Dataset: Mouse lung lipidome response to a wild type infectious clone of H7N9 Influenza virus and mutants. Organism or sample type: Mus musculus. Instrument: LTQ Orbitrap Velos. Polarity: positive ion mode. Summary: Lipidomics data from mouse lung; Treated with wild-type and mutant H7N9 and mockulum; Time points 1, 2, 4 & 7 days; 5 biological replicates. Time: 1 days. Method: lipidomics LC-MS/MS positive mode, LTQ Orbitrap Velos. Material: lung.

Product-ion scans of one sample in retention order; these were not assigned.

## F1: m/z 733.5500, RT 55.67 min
715.751   4 | 635.557   4 | 592.566   11 | 184.941   11 | 183.996   100

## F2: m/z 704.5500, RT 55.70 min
686.535   4 | 392.284   2 | 391.278   3 | 366.266   8 | 365.263   15 | 364.260   11 | 341.295   60 | 340.292   92 | 339.289   53 | 315.279   9 | 314.276   15 | 313.273   12 | 267.286   5 | 266.284   4 | 185.076   8 | 184.073   100

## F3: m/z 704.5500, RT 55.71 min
686.576   42 | 392.248   14 | 391.266   20 | 390.264   11 | 367.120   2 | 366.243   58 | 365.265   100 | 364.266   69 | 341.280   19 | 340.262   27 | 339.275   15 | 315.235   3 | 314.258   3 | 313.286   2 | 184.005   10

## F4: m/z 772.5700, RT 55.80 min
729.479   13 | 713.432   2 | 648.563   2 | 631.566   7 | 631.483   4 | 186.077   4 | 185.076   13 | 184.072   100 | 164.008   6 | 162.955   3 | 146.981   3 | 120.966   3

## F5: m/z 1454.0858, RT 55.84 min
1395.176   33 | 1315.758   7 | 972.816   6 | 919.857   5 | 918.801   8 | 902.459   8 | 820.643   6 | 803.710   5 | 762.581   8 | 749.773   15 | 748.758   13 | 736.574   6 | 735.682   72 | 734.722   53 | 720.628   74 | 719.711   100 | 718.729   46 | 706.720   14

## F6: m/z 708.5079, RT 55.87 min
663.451   12 | 607.389   59 | 551.327   100 | 495.264   72 | 439.202   5 | 185.076   2 | 184.073   9

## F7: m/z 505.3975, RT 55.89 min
497.154   21 | 489.171   6 | 488.516   6 | 487.522   100 | 486.475   8 | 469.325   11 | 460.075   51 | 449.196   11 | 447.398   16 | 446.339   6 | 445.477   15 | 442.281   9 | 417.427   17 | 389.304   8 | 283.043   8 | 195.157   7 | 184.024   7 | 123.050   8

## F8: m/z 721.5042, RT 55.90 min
186.077   11 | 185.076   22 | 184.072   100 | 124.999   3

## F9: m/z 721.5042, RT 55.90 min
704.607   4 | 703.546   11 | 676.590   3 | 675.597   3 | 661.454   4 | 597.559   7 | 580.649   30 | 579.524   5 | 578.613   5 | 552.625   8 | 481.393   4 | 480.338   4 | 479.464   3 | 185.957   12 | 185.004   27 | 184.001   100

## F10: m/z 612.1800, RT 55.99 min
417.034   12 | 402.981   11 | 357.066   100 | 356.069   44 | 355.069   67 | 301.058   11 | 299.061   15 | 287.006   13 | 286.009   6 | 285.009   15 | 283.048   8 | 281.050   9 | 241.090   5 | 239.094   12 | 223.080   10 | 222.084   7 | 221.084   26 | 149.044   17

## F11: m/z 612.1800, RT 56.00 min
595.097   6 | 579.160   10 | 373.119   6 | 372.089   2 | 371.102   3 | 357.842   6 | 357.082   100 | 356.108   43 | 355.108   59 | 283.052   5 | 282.033   3 | 281.048   5 | 223.159   2 | 221.035   5

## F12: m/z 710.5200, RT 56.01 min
609.395   9 | 608.394   4 | 553.333   45 | 552.330   26 | 551.323   4 | 497.270   100 | 496.267   88 | 495.264   19 | 441.208   19 | 440.205   26 | 439.201   7 | 384.141   4 | 292.299   9

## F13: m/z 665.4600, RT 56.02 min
609.395   23 | 608.391   4 | 553.333   80 | 552.330   33 | 551.334   2 | 497.270   100 | 496.267   76 | 495.264   12 | 441.208   12 | 440.205   12 | 439.202   2 | 184.071   2

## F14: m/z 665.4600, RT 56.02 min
610.106   6 | 609.409   100 | 608.547   30 | 607.600   2 | 553.368   15 | 552.399   7

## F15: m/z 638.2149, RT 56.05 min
621.292   26 | 620.532   85 | 619.611   86 | 593.525   32 | 592.568   21 | 582.254   66 | 581.312   100 | 575.521   25 | 557.555   17 | 519.167   43 | 429.029   30 | 381.381   21 | 355.099   46 | 311.282   32 | 309.359   44 | 305.281   41 | 284.256   21 | 283.297   57

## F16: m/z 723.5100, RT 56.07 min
706.681   2 | 705.670   11 | 679.650   4 | 678.656   6 | 665.502   2 | 664.517   48 | 663.667   9 | 660.796   2 | 660.117   2 | 625.683   17 | 600.675   2 | 599.582   100 | 577.634   4 | 185.182   3 | 183.998   9

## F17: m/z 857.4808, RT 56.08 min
839.857   5 | 839.089   6 | 798.638   19 | 797.589   12 | 770.459   3 | 674.676   4 | 672.658   5 | 194.964   100

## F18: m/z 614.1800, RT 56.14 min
419.031   10 | 417.035   8 | 404.980   7 | 359.065   58 | 358.067   42 | 357.066   100 | 356.069   28 | 355.069   20 | 301.058   15 | 287.006   16 | 283.048   11 | 241.091   10 | 239.094   8 | 223.080   19 | 222.084   9 | 221.084   17 | 151.041   7 | 149.044   15

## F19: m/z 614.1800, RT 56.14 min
597.213   7 | 596.492   2 | 581.142   11 | 375.130   4 | 374.128   3 | 373.136   6 | 359.080   67 | 358.072   49 | 357.083   100 | 356.121   29 | 355.103   19 | 284.031   2 | 283.062   5 | 282.136   2 | 281.048   2 | 223.073   4 | 222.090   2 | 221.089   3

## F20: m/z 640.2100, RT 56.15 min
623.578   25 | 622.736   88 | 621.912   88 | 594.533   21 | 583.208   36 | 577.631   46 | 576.766   33 | 507.827   17 | 383.397   27 | 357.166   27 | 328.399   20 | 327.291   51 | 313.358   27 | 311.310   29 | 295.274   18 | 283.346   100 | 255.246   21 | 149.183   20

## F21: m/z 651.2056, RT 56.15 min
634.588   40 | 633.609   100 | 632.622   48 | 615.814   10 | 606.677   20 | 605.640   20 | 595.462   18 | 590.502   15 | 574.644   42 | 380.252   15 | 379.305   34 | 377.405   20 | 369.325   9 | 353.314   26 | 351.365   14 | 341.300   36 | 239.233   9 | 184.032   30

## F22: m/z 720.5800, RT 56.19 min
579.577   11 | 480.493   3 | 479.431   6 | 185.974   10 | 184.984   31 | 184.007   100

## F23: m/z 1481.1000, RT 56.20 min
1443.922   5 | 1343.755   5 | 1298.689   6 | 1281.281   5 | 1279.039   5 | 1156.792   11 | 1152.284   7 | 1017.510   6 | 989.476   6 | 856.307   5 | 825.647   6 | 726.268   6 | 557.651   5 | 276.769   5 | 185.076   15 | 184.072   100 | 138.147   6 | 124.999   8

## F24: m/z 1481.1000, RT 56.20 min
1422.402   14 | 777.632   11 | 776.661   9 | 775.659   13 | 763.719   31 | 762.683   100 | 761.665   68 | 760.744   21 | 756.727   9 | 749.804   16 | 748.855   12 | 747.646   12 | 732.767   14 | 721.741   36 | 720.677   33 | 719.613   70 | 718.707   29 | 479.493   9

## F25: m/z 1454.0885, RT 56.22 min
1438.968   26 | 1438.046   15 | 1397.218   39 | 1396.184   17 | 1191.994   20 | 921.894   30 | 751.698   21 | 748.760   17 | 737.723   28 | 736.645   27 | 735.794   32 | 734.768   16 | 722.636   33 | 721.803   30 | 720.574   100 | 719.668   59 | 707.928   15 | 706.631   31

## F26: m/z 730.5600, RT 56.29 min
712.550   3 | 589.556   4 | 392.282   9 | 391.279   18 | 390.276   10 | 367.311   12 | 366.307   18 | 365.303   9 | 341.294   56 | 340.292   100 | 339.288   59 | 293.302   4 | 292.300   3 | 266.284   3 | 184.072   77 | 109.101   2 | 95.085   3

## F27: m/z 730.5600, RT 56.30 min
712.599   36 | 711.647   2 | 589.585   23 | 393.197   2 | 392.267   61 | 391.279   100 | 390.309   60 | 367.276   5 | 366.277   16 | 365.274   20 | 364.279   11 | 341.303   14 | 340.290   24 | 339.298   14 | 184.022   4

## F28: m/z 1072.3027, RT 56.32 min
1038.810   6 | 1038.103   100 | 726.226   4 | 578.136   5 | 577.266   6 | 519.291   5 | 504.177   10 | 503.169   16 | 446.218   5 | 445.213   10 | 430.107   9 | 429.126   14 | 372.180   6 | 371.114   7 | 356.010   13 | 355.038   26 | 341.066   7 | 280.982   8

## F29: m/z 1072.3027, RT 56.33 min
1054.222   4 | 1038.059   3 | 1037.281   100 | 1036.159   16 | 799.102   4 | 577.175   11 | 519.312   5 | 503.173   32 | 445.158   11 | 429.745   2 | 429.105   36 | 415.061   3 | 371.123   11 | 355.007   66 | 341.021   12 | 327.018   3 | 281.065   18 | 267.008   5

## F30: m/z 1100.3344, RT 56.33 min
1056.446   9 | 1038.248   60 | 520.486   9 | 504.203   65 | 503.178   45 | 446.197   13 | 445.069   41 | 430.095   39 | 429.071   86 | 372.086   14 | 371.102   17 | 356.099   65 | 355.091   100 | 342.060   10 | 340.963   22 | 281.992   9 | 280.951   62 | 267.017   10

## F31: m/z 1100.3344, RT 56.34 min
1082.730   5 | 1037.251   28 | 593.443   4 | 577.221   8 | 519.208   5 | 503.134   45 | 498.392   6 | 445.126   29 | 429.924   4 | 429.148   65 | 371.142   32 | 355.113   100 | 341.092   31 | 324.957   6 | 297.300   5 | 281.036   33 | 267.118   11 | 251.028   5

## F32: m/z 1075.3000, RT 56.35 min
1040.235   100 | 1038.692   5 | 506.190   7 | 505.181   5 | 504.188   10 | 446.215   4 | 432.251   5 | 431.136   8 | 430.137   8 | 429.069   13 | 371.190   5 | 357.078   11 | 356.122   15 | 355.040   15 | 342.018   4 | 341.027   7 | 282.987   4 | 281.070   7

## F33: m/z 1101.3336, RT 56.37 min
1043.465   18 | 1040.248   78 | 504.109   61 | 503.048   30 | 447.199   29 | 446.209   46 | 432.184   23 | 431.213   40 | 430.249   50 | 429.098   94 | 372.094   31 | 357.034   100 | 356.020   92 | 355.052   67 | 341.972   25 | 341.279   26 | 282.141   26 | 281.172   38

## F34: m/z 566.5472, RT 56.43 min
549.422   6 | 548.564   100 | 521.622   4 | 521.011   4 | 506.374   2 | 503.479   3

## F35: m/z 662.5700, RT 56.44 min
646.575   4 | 645.580   100 | 644.620   35 | 627.575   16 | 617.554   10 | 607.425   5 | 602.700   8 | 599.539   7 | 389.344   5 | 387.390   7 | 341.293   13 | 340.322   13 | 339.282   7 | 315.174   5 | 314.339   7 | 313.350   12 | 309.260   18 | 287.338   4

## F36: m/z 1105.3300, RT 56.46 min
1042.185   45 | 579.135   24 | 506.997   26 | 506.086   61 | 505.164   25 | 447.122   26 | 432.116   33 | 431.125   30 | 430.092   35 | 373.125   25 | 359.130   26 | 358.136   90 | 357.116   85 | 356.064   100 | 355.060   75 | 342.031   25 | 283.100   32 | 282.047   22

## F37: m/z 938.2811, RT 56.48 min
920.720   7 | 903.317   28 | 889.240   38 | 879.786   6 | 748.831   7 | 741.298   9 | 650.975   6 | 577.268   6 | 519.257   7 | 503.060   9 | 445.266   11 | 429.082   100 | 371.171   9 | 356.091   8 | 355.067   47 | 341.122   24 | 281.037   9 | 266.987   8

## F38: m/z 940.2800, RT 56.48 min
922.698   26 | 905.251   91 | 891.303   48 | 880.775   14 | 879.063   18 | 873.560   29 | 819.850   12 | 785.447   13 | 720.470   11 | 598.740   12 | 431.103   100 | 430.210   45 | 429.117   52 | 417.078   15 | 356.187   18 | 355.156   53 | 283.057   17 | 266.933   19

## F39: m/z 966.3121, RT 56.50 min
948.695   6 | 947.843   4 | 903.398   18 | 889.149   28 | 888.223   4 | 651.550   4 | 593.192   4 | 577.250   6 | 519.204   9 | 503.080   18 | 445.173   22 | 429.067   100 | 371.114   18 | 355.029   77 | 341.050   24 | 280.995   14 | 266.949   9 | 250.960   6

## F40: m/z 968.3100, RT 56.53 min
949.799   10 | 905.378   36 | 891.179   100 | 519.182   9 | 467.459   8 | 447.128   19 | 446.179   26 | 445.182   10 | 431.182   74 | 430.093   59 | 429.097   81 | 371.151   25 | 357.046   10 | 356.135   35 | 355.100   61 | 343.126   9 | 342.023   12 | 341.052   21

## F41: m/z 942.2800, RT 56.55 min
932.872   29 | 925.134   30 | 924.135   29 | 907.100   39 | 905.100   46 | 893.069   100 | 796.680   22 | 757.826   21 | 521.219   24 | 505.265   25 | 433.133   22 | 432.275   52 | 431.105   75 | 429.166   21 | 371.264   18 | 359.162   25 | 355.135   37 | 268.118   18

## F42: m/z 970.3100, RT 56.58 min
925.094   18 | 912.853   23 | 908.259   17 | 893.256   86 | 849.742   30 | 834.897   26 | 808.625   37 | 507.165   19 | 505.137   53 | 433.127   28 | 432.194   61 | 431.204   100 | 430.230   80 | 429.048   47 | 358.134   31 | 357.062   51 | 355.186   30 | 341.149   33

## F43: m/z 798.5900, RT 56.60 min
755.495   25 | 657.591   7 | 657.503   10 | 487.220   4 | 186.077   5 | 185.076   18 | 184.072   100 | 164.008   9 | 120.966   4

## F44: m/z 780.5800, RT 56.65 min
762.616   13 | 761.607   3 | 721.534   6 | 640.274   4 | 639.579   100 | 611.700   2 | 419.318   3 | 418.379   2 | 394.299   16 | 393.298   33 | 392.312   27 | 391.309   10 | 390.292   8 | 389.317   10 | 388.301   13 | 387.282   7

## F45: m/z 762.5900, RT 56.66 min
762.581   5 | 719.574   3 | 663.418   17 | 607.438   2 | 185.972   8 | 184.950   23 | 183.953   100

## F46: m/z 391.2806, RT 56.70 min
373.368   10 | 294.261   37 | 293.249   16 | 292.335   20 | 279.069   92 | 261.043   21 | 166.976   17 | 148.934   100 | 113.058   31

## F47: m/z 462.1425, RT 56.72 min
445.136   100 | 444.426   14 | 443.464   5 | 419.249   5 | 417.323   5 | 399.272   4 | 322.253   4 | 321.278   3 | 307.166   3 | 304.281   9 | 303.184   7 | 290.090   12 | 289.180   7 | 155.094   6 | 142.152   4 | 141.122   9 | 99.108   6 | 85.109   4

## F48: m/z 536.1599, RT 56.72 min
415.035   47 | 359.027   16 | 344.975   24 | 341.016   10 | 326.964   6 | 299.061   100 | 281.050   79 | 252.268   2 | 239.094   6 | 225.042   4 | 223.063   11 | 221.083   11 | 184.073   2 | 167.055   13 | 149.044   54 | 147.065   3 | 100.112   2

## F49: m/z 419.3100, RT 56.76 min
402.330   2 | 401.361   21 | 377.260   3 | 374.274   4 | 363.250   6 | 361.271   2 | 356.298   3 | 321.284   5 | 293.157   33 | 289.106   10 | 279.240   3 | 275.087   100 | 261.140   5 | 195.146   2 | 149.047   11 | 141.136   3 | 127.131   60 | 113.051   4

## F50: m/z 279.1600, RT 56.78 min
262.250   4 | 261.133   37 | 243.214   8 | 237.293   4 | 233.129   5 | 223.137   3 | 221.156   6 | 204.998   100 | 189.112   2 | 177.202   3 | 167.052   7 | 163.011   2 | 148.929   19 | 141.047   3 | 123.109   3 | 121.102   3 | 108.980   3

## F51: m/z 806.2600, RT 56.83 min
313.094   3 | 312.098   2 | 311.097   7 | 239.075   27 | 238.079   27 | 237.078   100 | 184.072   15 | 163.060   3

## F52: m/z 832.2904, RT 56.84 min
649.510   24 | 648.567   6 | 627.548   6 | 623.366   3 | 618.420   4 | 407.153   4 | 355.071   8 | 299.066   6 | 283.352   3 | 237.079   13 | 216.807   4 | 184.072   100 | 172.938   4 | 163.861   4 | 146.981   55 | 122.834   3 | 109.099   4 | 101.039   4

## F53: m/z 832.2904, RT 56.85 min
814.660   8 | 813.688   4 | 774.526   5 | 773.571   100 | 772.662   15 | 755.383   14 | 709.601   2 | 691.685   2 | 649.567   16 | 647.429   8 | 576.443   2 | 355.120   5 | 184.073   6

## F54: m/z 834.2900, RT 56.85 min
775.566   100 | 774.609   10 | 651.564   19 | 649.564   5 | 183.991   5

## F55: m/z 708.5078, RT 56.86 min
663.451   15 | 607.389   68 | 551.327   100 | 495.264   61 | 439.202   3 | 185.076   2 | 184.073   11

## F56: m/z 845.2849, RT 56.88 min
827.704   13 | 826.701   13 | 808.706   3 | 802.641   12 | 801.577   19 | 787.717   3 | 786.601   54 | 785.673   100 | 784.803   7 | 722.709   3 | 704.672   7 | 703.701   15 | 662.595   3 | 661.739   5 | 660.703   8 | 184.103   13

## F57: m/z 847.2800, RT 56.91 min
829.700   5 | 828.851   3 | 803.007   2 | 801.945   2 | 795.969   2 | 789.645   2 | 788.567   30 | 787.654   55 | 786.940   9 | 784.710   4 | 706.677   100 | 705.850   25 | 664.676   3 | 663.685   4 | 662.771   6 | 184.034   20

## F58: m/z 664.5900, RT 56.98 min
646.629   2 | 629.588   3 | 608.426   100 | 607.476   15 | 552.363   14 | 551.360   3

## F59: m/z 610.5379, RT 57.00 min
418.992   7 | 415.034   11 | 400.983   11 | 355.069   100 | 344.975   4 | 337.272   9 | 313.273   10 | 311.292   6 | 299.061   19 | 285.009   33 | 283.263   28 | 281.050   17 | 266.997   4 | 255.230   5 | 239.094   15 | 221.084   28 | 167.055   3 | 149.045   16

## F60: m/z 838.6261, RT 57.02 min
791.597   5 | 780.675   3 | 779.644   3 | 778.634   11 | 761.631   3 | 756.696   6 | 654.694   2 | 653.597   73 | 652.611   3 | 651.608   2 | 185.036   5 | 184.020   100

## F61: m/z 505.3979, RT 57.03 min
497.413   7 | 489.028   7 | 488.311   24 | 487.461   100 | 470.279   7 | 460.386   22 | 459.469   7 | 447.239   6 | 445.364   14 | 429.291   5 | 413.360   6 | 364.368   8 | 347.343   7 | 307.289   5 | 282.999   6 | 281.135   11 | 251.096   6 | 235.152   5

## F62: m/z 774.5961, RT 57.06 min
756.687   3 | 732.485   3 | 731.550   97 | 651.612   9 | 633.607   32 | 632.677   2 | 481.267   2 | 414.312   5 | 390.293   8 | 385.273   3 | 184.021   100

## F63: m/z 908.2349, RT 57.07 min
429.087   10 | 415.038   4 | 371.100   2 | 359.028   39 | 355.069   100 | 341.017   27 | 305.979   12 | 299.061   38 | 285.009   46 | 281.050   29 | 268.977   2 | 266.998   8 | 225.042   11 | 223.063   20 | 221.084   3 | 184.073   3 | 149.044   16 | 132.001   2

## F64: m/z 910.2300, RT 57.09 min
361.027   23 | 360.027   18 | 359.027   35 | 357.066   60 | 356.068   54 | 355.069   100 | 342.015   15 | 341.017   28 | 301.058   15 | 299.060   35 | 287.005   12 | 286.007   18 | 285.009   53 | 283.018   36 | 281.051   25 | 225.043   15 | 223.063   19 | 149.044   15

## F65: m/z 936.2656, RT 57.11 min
918.668   60 | 917.628   69 | 877.654   66 | 876.549   100 | 872.956   33 | 858.756   26 | 854.760   30 | 835.019   23 | 796.632   26 | 753.567   21 | 683.298   30 | 651.470   21 | 445.184   64 | 429.126   70 | 371.183   60 | 355.127   47 | 341.051   31 | 281.054   21

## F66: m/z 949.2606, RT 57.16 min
931.925   100 | 931.029   70 | 904.008   14 | 890.058   11 | 889.192   19 | 888.385   14 | 885.954   16 | 835.823   12 | 825.828   14 | 797.887   13 | 778.269   10 | 764.527   12 | 742.903   30 | 741.765   20 | 685.665   20 | 549.626   14 | 349.245   15 | 344.035   11

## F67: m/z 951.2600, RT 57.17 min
934.667   16 | 933.668   100 | 915.974   14 | 905.204   17 | 891.614   47 | 887.912   29 | 869.961   27 | 856.977   33 | 842.160   26 | 822.691   20 | 821.706   20 | 811.774   14 | 763.750   14 | 709.805   31 | 704.583   14 | 673.608   14 | 657.798   18 | 653.693   23

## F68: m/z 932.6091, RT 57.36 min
924.138   11 | 915.782   14 | 914.717   86 | 896.837   21 | 887.914   23 | 874.827   11 | 872.650   16 | 869.863   17 | 857.660   15 | 851.995   11 | 843.706   11 | 838.914   13 | 832.789   14 | 749.736   10 | 700.898   13 | 627.660   100 | 506.511   18 | 330.124   12

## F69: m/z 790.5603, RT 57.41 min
747.489   3 | 649.513   15 | 627.528   3 | 605.547   4 | 506.260   3 | 441.236   2 | 406.307   2 | 385.273   9 | 262.252   4 | 186.077   5 | 185.076   8 | 184.073   100 | 167.979   2 | 164.008   7 | 124.999   3 | 120.966   4

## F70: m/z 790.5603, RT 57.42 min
772.625   7 | 747.525   20 | 746.586   2 | 731.656   2 | 649.556   21 | 610.752   2 | 606.639   2 | 605.590   100 | 506.281   3 | 406.308   27 | 385.249   9 | 184.001   13

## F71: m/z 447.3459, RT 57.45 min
431.184   4 | 307.189   36 | 289.720   3 | 289.090   100 | 148.963   7 | 141.087   67 | 99.091   17 | 85.115   18

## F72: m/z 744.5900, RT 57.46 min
685.529   9 | 684.549   11 | 604.343   2 | 603.559   57 | 504.364   8 | 480.388   2 | 184.001   100

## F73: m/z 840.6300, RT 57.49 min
781.684   5 | 780.678   4 | 655.629   4 | 186.041   3 | 185.010   19 | 184.014   100

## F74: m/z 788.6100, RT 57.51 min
770.676   4 | 769.749   2 | 745.546   20 | 729.530   5 | 647.646   5 | 186.033   6 | 185.004   22 | 184.020   100
